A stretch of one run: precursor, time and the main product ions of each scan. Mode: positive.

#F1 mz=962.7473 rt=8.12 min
large (> 10 %):
955.074 / 901.039 / 841.337 / 716.523 / 553.315 / 539.419 / 507.270 / 467.205 / 456.281 / 407.370 / 395.036 / 344.267 / 337.111 / 301.135 / 299.131 / 291.215 / 289.231 / 231.197 / 174.165 / 173.152 / 115.113 / 95.088

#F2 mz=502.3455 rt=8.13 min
large (> 10 %):
500.366 / 499.363 / 483.371 / 459.322 / 422.377 / 406.357 / 405.359 / 227.132 / 209.119 / 195.121 / 167.109
small (≤ 10 %):
465.358 / 460.325 / 450.764 / 423.187 / 402.748 / 339.214 / 209.085 / 207.132 / 199.132 / 177.116 / 151.098

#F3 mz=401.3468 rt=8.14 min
large (> 10 %):
401.341 / 383.332 / 291.268
small (≤ 10 %):
399.323 / 384.327 / 365.319 / 292.270 / 239.173 / 214.167 / 203.125 / 198.138 / 182.093 / 167.088 / 148.083 / 147.120 / 143.091 / 123.116 / 121.097 / 112.124 / 105.068 / 96.084 / 91.053

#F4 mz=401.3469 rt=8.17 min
large (> 10 %):
399.361 / 399.319 / 399.246 / 381.349 / 337.103 / 292.275 / 291.270 / 247.240 / 228.174 / 219.211 / 211.148 / 207.217 / 201.160 / 193.194 / 162.134 / 157.130 / 157.100 / 146.844 / 135.017 / 117.070 / 105.073 / 95.088

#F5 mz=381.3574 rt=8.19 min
large (> 10 %):
315.309 / 301.279 / 287.270 / 275.276 / 261.259 / 255.208 / 241.196 / 233.226 / 201.172 / 199.144 / 187.146 / 173.133 / 161.129 / 159.115 / 157.099 / 145.101 / 133.099 / 129.073 / 121.099 / 117.070 / 105.069 / 91.056

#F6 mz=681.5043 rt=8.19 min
large (> 10 %):
366.138 / 365.136 / 338.108 / 337.104
small (≤ 10 %):
679.481 / 679.448 / 678.475 / 675.839 / 673.479 / 643.440 / 552.321 / 477.359 / 469.227 / 455.370 / 367.146 / 339.107 / 310.309 / 209.122 / 175.129 / 171.105 / 155.177 / 133.086

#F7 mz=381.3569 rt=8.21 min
large (> 10 %):
379.257 / 355.198 / 313.284 / 300.273 / 285.253 / 275.269 / 261.255 / 256.211 / 255.214 / 199.150 / 173.131 / 159.116 / 147.116 / 145.101 / 139.149 / 133.100 / 131.088 / 129.093 / 119.084 / 117.070 / 111.115 / 109.102

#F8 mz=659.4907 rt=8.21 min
large (> 10 %):
657.562 / 657.466 / 656.563 / 656.520 / 654.223 / 641.424 / 623.468 / 574.317 / 469.370 / 468.375 / 457.318 / 445.935 / 424.816 / 401.324 / 380.275 / 270.703 / 268.151 / 227.229 / 199.127 / 133.086 / 113.062 / 90.060

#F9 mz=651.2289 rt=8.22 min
large (> 10 %):
338.108 / 337.103
small (≤ 10 %):
649.573 / 649.448 / 571.334 / 542.184 / 510.378 / 451.798 / 333.209 / 311.302 / 296.334 / 279.156 / 253.172 / 244.152 / 243.116 / 211.088 / 181.099 / 165.166 / 151.071 / 145.098 / 133.087 / 111.045

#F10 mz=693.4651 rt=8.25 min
large (> 10 %):
691.486 / 691.446 / 552.277 / 551.329 / 472.369 / 471.368 / 373.255 / 325.287 / 323.221 / 293.208 / 273.222 / 269.703 / 249.098 / 212.149 / 193.132 / 171.103 / 161.093 / 123.080 / 117.092 / 108.083 / 97.065 / 95.085

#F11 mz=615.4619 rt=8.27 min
large (> 10 %):
613.489 / 613.423 / 613.324 / 612.447 / 610.418 / 609.917 / 607.454 / 606.936 / 492.397 / 456.340 / 365.133 / 361.231 / 337.108 / 333.187 / 320.288 / 315.126 / 299.134 / 277.716 / 177.110 / 141.116 / 133.088 / 124.084

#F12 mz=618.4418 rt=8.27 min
large (> 10 %):
616.462 / 615.961 / 615.450 / 572.889 / 557.086 / 538.390 / 492.265 / 458.220 / 370.789 / 337.107 / 330.764 / 316.164 / 307.189 / 283.264 / 197.081 / 196.139 / 186.992 / 175.095 / 173.098 / 161.057 / 117.085 / 107.083

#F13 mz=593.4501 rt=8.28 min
large (> 10 %):
591.467 / 591.436 / 591.418 / 590.469 / 585.437 / 584.928 / 569.307 / 528.851 / 516.396 / 515.392 / 511.440 / 510.437 / 388.018 / 377.226 / 337.117 / 299.312 / 298.314 / 249.164 / 236.188 / 133.085 / 124.089 / 102.066

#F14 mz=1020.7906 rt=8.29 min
large (> 10 %):
1018.700 / 1017.656 / 1004.742 / 710.235 / 676.382 / 589.406 / 513.372 / 486.293 / 387.795 / 374.774 / 325.312 / 322.739 / 303.067 / 301.097 / 289.234 / 281.006 / 243.165 / 232.951 / 207.100 / 173.156 / 160.143 / 115.115

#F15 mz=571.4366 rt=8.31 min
large (> 10 %):
569.447 / 569.396 / 565.898 / 565.390 / 563.415 / 562.915 / 541.384 / 493.425 / 423.348 / 404.369 / 397.375 / 337.099 / 333.211 / 317.694 / 303.081 / 279.176 / 261.149 / 237.133 / 217.101 / 202.154 / 199.121 / 193.160

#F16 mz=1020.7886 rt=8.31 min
large (> 10 %):
1020.774
small (≤ 10 %):
1003.744 / 1002.872 / 780.544 / 756.841 / 756.539 / 754.638 / 618.372 / 582.859 / 554.367 / 515.390 / 475.359 / 449.321 / 405.322 / 371.241 / 336.185 / 289.243 / 231.198 / 222.999 / 173.153 / 159.136 / 115.112

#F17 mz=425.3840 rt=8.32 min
large (> 10 %):
425.378 / 408.367 / 407.366 / 341.284 / 330.297 / 329.283 / 271.243 / 269.221 / 219.207 / 215.182 / 207.175 / 205.197 / 189.166 / 163.149 / 161.129 / 147.116 / 133.101 / 123.118 / 121.101 / 119.085 / 109.102 / 107.084

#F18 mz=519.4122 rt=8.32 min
large (> 10 %):
519.405 / 517.429 / 517.343 / 516.338 / 514.377 / 513.872 / 513.373 / 511.900 / 511.392 / 510.893 / 481.380 / 429.282 / 385.804 / 328.262 / 327.764 / 298.736 / 241.193 / 233.178 / 174.151 / 173.153 / 173.111 / 115.113

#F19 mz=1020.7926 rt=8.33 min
large (> 10 %):
1019.226 / 1018.711 / 1004.483 / 712.419 / 705.490 / 617.309 / 543.277 / 527.333 / 507.359 / 466.337 / 414.111 / 315.952 / 289.258 / 289.234 / 256.208 / 233.175 / 209.085 / 177.121 / 173.154 / 117.090 / 116.111 / 115.112

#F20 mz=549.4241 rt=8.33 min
large (> 10 %):
547.395 / 543.378 / 541.896 / 541.405 / 540.897 / 520.321 / 501.331 / 414.760 / 408.281 / 397.252 / 391.185 / 341.307 / 306.284 / 300.294 / 294.967 / 291.284 / 245.136 / 221.139 / 177.115 / 133.085 / 102.068 / 87.044

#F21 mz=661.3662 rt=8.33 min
large (> 10 %):
661.357 / 625.463 / 541.408 / 387.239 / 239.087
small (≤ 10 %):
623.514 / 530.291 / 480.321 / 455.385 / 403.222 / 388.242 / 387.317 / 369.228 / 331.169 / 247.094 / 229.145 / 217.137 / 195.059 / 175.129 / 142.934 / 133.088 / 101.060

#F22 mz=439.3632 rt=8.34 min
large (> 10 %):
437.340 / 436.347 / 422.359 / 253.229 / 241.218 / 211.151 / 211.070 / 185.131 / 181.093 / 174.128 / 163.076 / 151.076 / 146.105 / 145.100 / 135.118 / 133.092 / 120.091 / 115.087 / 108.094 / 107.087 / 105.068 / 95.086

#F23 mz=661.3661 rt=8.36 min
large (> 10 %):
659.452 / 624.466 / 581.409 / 543.412 / 542.412 / 541.405 / 497.398 / 387.242 / 369.227 / 351.189 / 337.111 / 333.249 / 326.299 / 312.080 / 305.199 / 229.198 / 195.062 / 142.938 / 131.009 / 117.096 / 115.106 / 102.068

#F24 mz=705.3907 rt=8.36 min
large (> 10 %):
705.383 / 585.432 / 366.141 / 365.136
small (≤ 10 %):
703.486 / 652.759 / 605.452 / 579.001 / 561.421 / 549.859 / 469.322 / 461.097 / 449.325 / 329.200 / 281.093 / 265.104 / 236.157 / 225.038 / 196.069 / 192.208 / 163.073 / 143.107

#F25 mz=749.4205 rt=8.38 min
large (> 10 %):
749.411 / 648.476 / 630.464 / 629.460 / 337.110 / 298.737 / 231.198 / 214.155 / 173.154 / 115.109
small (≤ 10 %):
747.562 / 743.586 / 670.464 / 465.226 / 443.855 / 327.764 / 299.227 / 270.220 / 269.716 / 243.174 / 223.127 / 171.105

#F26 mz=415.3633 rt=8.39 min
large (> 10 %):
413.320 / 413.259 / 412.300 / 401.185 / 381.347 / 347.106 / 302.292 / 271.152 / 261.181 / 227.148 / 219.174 / 199.141 / 189.124 / 159.083 / 157.100 / 152.836 / 144.094 / 142.074 / 121.060 / 111.114 / 107.973 / 107.087

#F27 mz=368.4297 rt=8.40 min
large (> 10 %):
368.425 / 366.141
small (≤ 10 %):
365.134 / 352.350 / 350.347 / 326.726 / 321.778 / 311.182 / 310.845 / 259.257 / 244.096 / 235.067 / 215.180 / 188.081 / 158.907

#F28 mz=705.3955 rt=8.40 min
large (> 10 %):
585.430 / 366.138 / 365.135
small (≤ 10 %):
663.434 / 626.504 / 625.477 / 586.441 / 429.243 / 337.109 / 287.152 / 254.157 / 247.904 / 239.086 / 233.175 / 223.060 / 195.124 / 189.048 / 175.131 / 169.122 / 155.108 / 117.090 / 107.966

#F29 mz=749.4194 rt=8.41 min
large (> 10 %):
749.411 / 649.467 / 630.463 / 629.462 / 269.710 / 251.184 / 175.129 / 173.153 / 115.076
small (≤ 10 %):
747.526 / 648.484 / 482.927 / 347.273 / 327.777 / 273.715 / 261.207 / 242.985 / 226.107 / 207.123 / 190.088 / 150.988 / 118.092

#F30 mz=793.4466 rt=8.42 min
large (> 10 %):
793.435 / 791.588 / 791.502 / 791.206 / 705.379 / 692.501 / 674.493 / 673.480 / 532.914 / 476.347 / 450.329 / 337.105 / 325.254
small (≤ 10 %):
771.510 / 763.265 / 751.828 / 561.755 / 493.348 / 477.372 / 327.186 / 243.032 / 141.074

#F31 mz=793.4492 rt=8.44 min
large (> 10 %):
790.580 / 749.393 / 692.491 / 676.491 / 674.393 / 673.486 / 541.883 / 525.363 / 493.346 / 478.372 / 477.349 / 395.139 / 337.103 / 331.187 / 324.165 / 311.322 / 301.204 / 271.152 / 233.127 / 227.167 / 142.120 / 107.970

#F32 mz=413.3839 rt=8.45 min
large (> 10 %):
411.361 / 411.309 / 397.368 / 396.369 / 395.365 / 353.319 / 301.137 / 284.236 / 275.275 / 274.220 / 219.173 / 213.163 / 201.169 / 199.145 / 177.129 / 173.134 / 163.112 / 159.116 / 133.103 / 121.099 / 119.083 / 105.067

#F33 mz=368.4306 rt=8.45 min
large (> 10 %):
366.138 / 285.137 / 247.069 / 147.062 / 129.053
small (≤ 10 %):
366.262 / 365.145 / 325.190 / 251.025 / 226.041 / 215.180 / 185.037 / 163.148 / 149.135 / 143.112 / 123.118 / 119.086 / 113.129 / 101.062

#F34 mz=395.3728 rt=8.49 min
large (> 10 %):
393.298 / 299.265 / 275.274 / 255.211 / 213.164 / 179.182 / 173.134 / 161.137 / 160.122 / 159.119 / 157.098 / 150.025 / 148.119 / 147.121 / 146.105 / 145.100 / 133.100 / 131.087 / 117.071 / 111.116 / 107.087 / 105.069

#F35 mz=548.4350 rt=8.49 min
large (> 10 %):
542.898 / 542.391 / 540.919 / 540.418 / 539.913 / 531.909 / 371.233 / 356.780 / 328.265 / 327.766 / 309.235 / 298.736 / 295.234 / 277.221 / 273.180 / 269.721 / 233.176 / 231.194 / 175.135 / 173.153 / 117.089 / 115.111

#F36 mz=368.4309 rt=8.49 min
large (> 10 %):
366.138
small (≤ 10 %):
343.415 / 326.329 / 321.921 / 261.110 / 218.871 / 129.054 / 111.045 / 105.072

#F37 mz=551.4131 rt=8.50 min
large (> 10 %):
551.407 / 549.463 / 549.427 / 548.928 / 548.426 / 542.388 / 540.919 / 540.412 / 539.910 / 533.458 / 330.240 / 295.224 / 277.217 / 241.200 / 214.155 / 173.154 / 115.112
small (≤ 10 %):
543.396 / 542.897 / 299.244 / 243.174 / 231.193

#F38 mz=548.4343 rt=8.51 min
large (> 10 %):
542.891 / 542.390 / 541.421 / 540.919 / 540.413 / 539.914 / 337.102 / 301.221 / 298.743 / 295.228 / 291.218 / 277.219 / 269.721 / 241.197 / 233.175 / 231.196 / 214.155 / 173.155 / 117.089 / 115.112
small (≤ 10 %):
174.156 / 133.102

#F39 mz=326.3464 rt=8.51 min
large (> 10 %):
296.078 / 293.276 / 291.158 / 285.276 / 274.228 / 265.252 / 261.889 / 257.222 / 222.976 / 209.151 / 176.864 / 143.022

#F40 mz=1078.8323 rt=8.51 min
large (> 10 %):
1078.821 / 1076.672 / 249.206
small (≤ 10 %):
1062.820 / 1062.477 / 1061.803 / 737.867 / 561.421 / 553.464 / 393.083 / 349.158 / 255.226 / 231.198 / 173.156 / 135.116 / 115.115 / 115.080

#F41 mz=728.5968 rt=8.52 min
large (> 10 %):
728.588 / 712.567 / 711.562 / 337.105
small (≤ 10 %):
644.460 / 568.259 / 549.379 / 460.273 / 375.282 / 365.137 / 257.241 / 240.180 / 231.094 / 222.130 / 215.948 / 177.108 / 161.136 / 161.118 / 149.135 / 141.128 / 133.085 / 91.053

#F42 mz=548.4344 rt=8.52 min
large (> 10 %):
548.427 / 542.893 / 542.393 / 540.913 / 540.414 / 539.912 / 337.100 / 270.217 / 243.174 / 214.157 / 173.154 / 115.111
small (≤ 10 %):
388.282 / 330.242 / 298.739 / 295.225 / 272.197 / 269.719 / 241.201 / 233.176 / 231.198 / 174.158

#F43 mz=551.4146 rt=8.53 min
large (> 10 %):
549.430 / 548.929 / 548.426 / 543.391 / 542.891 / 542.390 / 540.914 / 540.410 / 539.912 / 336.774 / 299.243 / 298.741 / 269.715 / 251.186 / 233.177 / 231.198 / 189.149 / 185.135 / 174.157 / 173.154 / 117.093 / 115.112

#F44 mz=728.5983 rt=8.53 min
large (> 10 %):
726.553 / 712.565 / 711.557 / 675.472 / 673.497 / 544.376 / 397.375 / 382.247 / 377.226 / 352.267 / 347.091 / 338.110 / 337.105 / 309.204 / 260.889 / 253.188 / 207.109 / 163.103 / 125.096
small (≤ 10 %):
227.135 / 177.108 / 133.063

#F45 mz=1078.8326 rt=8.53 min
large (> 10 %):
1076.790 / 1074.794 / 927.581 / 551.292 / 464.995 / 329.020 / 310.201 / 235.019 / 178.093 / 173.159

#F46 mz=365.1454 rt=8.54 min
large (> 10 %):
363.297 / 348.278 / 348.133 / 321.704 / 303.029 / 291.192 / 283.160 / 264.049 / 252.890 / 243.100 / 241.250 / 205.119 / 164.082 / 151.093 / 140.993 / 139.078

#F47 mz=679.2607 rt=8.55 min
large (> 10 %):
366.139 / 365.136 / 338.106 / 337.104
small (≤ 10 %):
676.521 / 383.161 / 367.143 / 364.966 / 364.696 / 339.113 / 336.750 / 321.269 / 267.159 / 263.190 / 258.112 / 219.124 / 195.131 / 173.161 / 150.134 / 143.105 / 115.108 / 105.068

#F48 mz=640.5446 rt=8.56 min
large (> 10 %):
640.536 / 624.513 / 623.510 / 371.231 / 177.112 / 133.086
small (≤ 10 %):
637.458 / 633.503 / 523.219 / 504.363 / 503.033 / 415.325 / 365.135 / 337.104 / 327.204 / 243.125 / 221.136 / 186.123 / 163.118 / 157.121 / 131.084 / 97.098

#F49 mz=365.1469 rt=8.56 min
large (> 10 %):
362.890 / 353.764 / 335.324 / 325.193 / 274.824 / 244.103 / 243.098 / 237.068 / 203.068 / 174.905 / 165.083 / 161.017

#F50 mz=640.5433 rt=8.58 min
large (> 10 %):
640.536 / 624.510 / 623.509 / 371.230 / 341.337 / 337.101 / 265.162 / 177.113 / 133.084
small (≤ 10 %):
637.466 / 424.365 / 423.362 / 386.369 / 385.364 / 372.233 / 365.139 / 298.735 / 297.330 / 290.114 / 233.081 / 222.137 / 176.143

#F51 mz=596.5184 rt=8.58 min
large (> 10 %):
593.234 / 581.496 / 580.486 / 579.485 / 540.065 / 424.382 / 407.366 / 386.377 / 335.259 / 327.205 / 309.196 / 308.861 / 307.988 / 283.187 / 281.143 / 251.120 / 221.142 / 195.124 / 177.116 / 141.113 / 134.090 / 133.088

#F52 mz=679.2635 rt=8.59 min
large (> 10 %):
366.138 / 365.135 / 337.104
small (≤ 10 %):
676.508 / 641.379 / 462.969 / 427.323 / 366.183 / 338.106 / 337.882 / 335.175 / 330.236 / 322.871 / 311.287 / 301.211 / 286.808 / 266.247 / 247.147 / 230.107 / 157.108 / 133.099 / 99.039

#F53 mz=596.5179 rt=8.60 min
large (> 10 %):
581.490 / 580.483 / 579.481 / 535.453 / 385.369 / 341.343 / 327.198 / 266.172 / 221.138 / 177.114 / 133.087
small (≤ 10 %):
594.439 / 365.133 / 342.350 / 279.236 / 268.216 / 253.287 / 243.205 / 239.143 / 153.084 / 141.114 / 135.116

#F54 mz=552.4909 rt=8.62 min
large (> 10 %):
552.483 / 550.627 / 537.459 / 536.461 / 535.455 / 385.368 / 341.343 / 283.174 / 133.085
small (≤ 10 %):
535.564 / 509.372 / 491.437 / 374.254 / 342.342 / 321.931 / 285.192 / 247.234 / 225.116 / 221.138 / 141.116 / 136.051 / 97.100

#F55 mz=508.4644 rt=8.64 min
large (> 10 %):
508.460 / 493.439 / 492.431 / 491.429 / 239.148 / 133.084
small (≤ 10 %):
465.383 / 447.398 / 403.382 / 385.369 / 373.862 / 341.344 / 338.104 / 337.105 / 253.287 / 240.164 / 195.127 / 178.114 / 177.112 / 169.196 / 159.119 / 117.090

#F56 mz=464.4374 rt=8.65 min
large (> 10 %):
448.406 / 447.403 / 195.123 / 133.087
small (≤ 10 %):
449.407 / 445.368 / 367.873 / 342.345 / 341.338 / 313.312 / 305.268 / 297.325 / 214.143 / 196.122 / 178.118 / 177.116 / 158.088 / 157.098 / 155.182 / 154.099 / 151.096 / 137.057

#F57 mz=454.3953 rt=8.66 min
large (> 10 %):
439.382 / 437.383 / 436.381 / 179.102 / 155.108
small (≤ 10 %):
392.046 / 364.361 / 294.277 / 279.209 / 270.154 / 257.282 / 227.118 / 219.212 / 217.080 / 211.154 / 196.134 / 183.138 / 175.094 / 175.021 / 154.120 / 133.099 / 93.067

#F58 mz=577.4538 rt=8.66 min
large (> 10 %):
575.372 / 571.908 / 571.405 / 570.434 / 569.937 / 569.432 / 568.936 / 510.401 / 421.343 / 405.317 / 337.104 / 327.752 / 269.719 / 261.112 / 257.221 / 255.239 / 241.200 / 232.195 / 173.154 / 117.088 / 115.112 / 112.088

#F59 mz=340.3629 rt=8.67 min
large (> 10 %):
338.108 / 163.075 / 105.034
small (≤ 10 %):
338.323 / 325.165 / 275.105 / 221.106 / 184.887 / 176.127 / 164.076 / 151.074 / 148.085 / 133.106

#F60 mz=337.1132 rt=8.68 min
large (> 10 %):
335.215 / 335.174 / 331.256 / 309.298 / 127.077 / 118.002 / 116.961

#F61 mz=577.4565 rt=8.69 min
large (> 10 %):
571.914 / 571.416 / 569.936 / 569.437 / 568.933 / 485.342 / 337.106 / 298.740 / 233.174 / 231.194 / 214.159 / 175.132 / 173.153 / 117.091 / 115.112
small (≤ 10 %):
328.266 / 308.242 / 301.224 / 289.239 / 269.719 / 243.177 / 232.200

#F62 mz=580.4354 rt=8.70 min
large (> 10 %):
578.448 / 577.946 / 577.447 / 572.416 / 571.912 / 571.408 / 569.935 / 569.431 / 568.934 / 269.718 / 233.174 / 173.154 / 117.091 / 115.112
small (≤ 10 %):
538.430 / 369.264 / 298.739 / 272.195 / 250.194 / 243.183 / 231.194 / 174.156

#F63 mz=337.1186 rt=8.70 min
large (> 10 %):
335.328 / 335.215 / 318.889 / 280.889 / 271.155 / 259.295 / 255.305 / 251.318 / 182.136 / 167.016 / 139.992 / 137.132 / 127.079 / 107.970

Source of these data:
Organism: Homo sapiens
MS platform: maXis
Material: skin swab
Project: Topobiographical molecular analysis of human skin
